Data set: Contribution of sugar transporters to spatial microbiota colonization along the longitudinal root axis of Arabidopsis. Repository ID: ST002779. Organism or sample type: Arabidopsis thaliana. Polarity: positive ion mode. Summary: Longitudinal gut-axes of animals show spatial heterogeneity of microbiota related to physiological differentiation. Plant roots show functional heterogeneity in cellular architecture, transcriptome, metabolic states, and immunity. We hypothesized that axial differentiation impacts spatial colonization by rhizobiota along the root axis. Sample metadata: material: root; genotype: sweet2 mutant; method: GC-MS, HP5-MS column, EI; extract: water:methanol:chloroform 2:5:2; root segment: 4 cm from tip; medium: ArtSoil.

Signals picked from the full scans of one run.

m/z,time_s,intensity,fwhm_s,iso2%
302.0,1026,1.2e3,4,-
297.1,1027,5.2e3,2,-
116.0,1027,3.7e3,2,-
139.0,1027,2.6e3,2,-
195.0,1027,2.5e3,3,-
172.0,1027,1.9e3,2,-
140.0,1027,1.7e3,2,-
174.0,1027,1.2e3,2,-
100.0,1027,8.2e3,2,-
115.0,1027,6.6e3,2,-
244.1,1027,5.9e3,3,-
155.1,1027,5.8e3,2,-
218.1,1027,5.7e3,2,-
210.1,1027,5.3e3,2,-
184.0,1027,4.7e3,1,-
216.1,1027,4.6e3,1,-
259.1,1027,4.5e3,2,-
426.2,1027,3.8e3,1,-
154.0,1027,3.5e3,2,-
253.0,1027,3.4e3,4,-
346.2,1027,3.2e3,2,-
188.0,1027,3.1e3,2,-
258.0,1027,2.7e3,2,-
141.0,1027,2.5e3,2,-
197.0,1027,2.3e3,3,-
489.2,1027,2.1e3,1,-
347.1,1027,2.0e3,2,23
427.1,1027,1.8e3,1,-
219.0,1027,1.8e3,4,-
252.1,1027,1.8e3,2,-
170.0,1027,1.7e3,2,-
260.0,1027,1.6e3,2,-
284.0,1027,1.3e3,2,-
329.0,1027,1.2e3,6,-
276.0,1027,1.1e3,1,-
324.1,1027,5.9e3,1,-
516.2,1027,5.1e3,1,26
274.1,1027,4.3e3,2,-
488.2,1027,3.5e3,2,-
531.2,1027,3.1e3,1,24
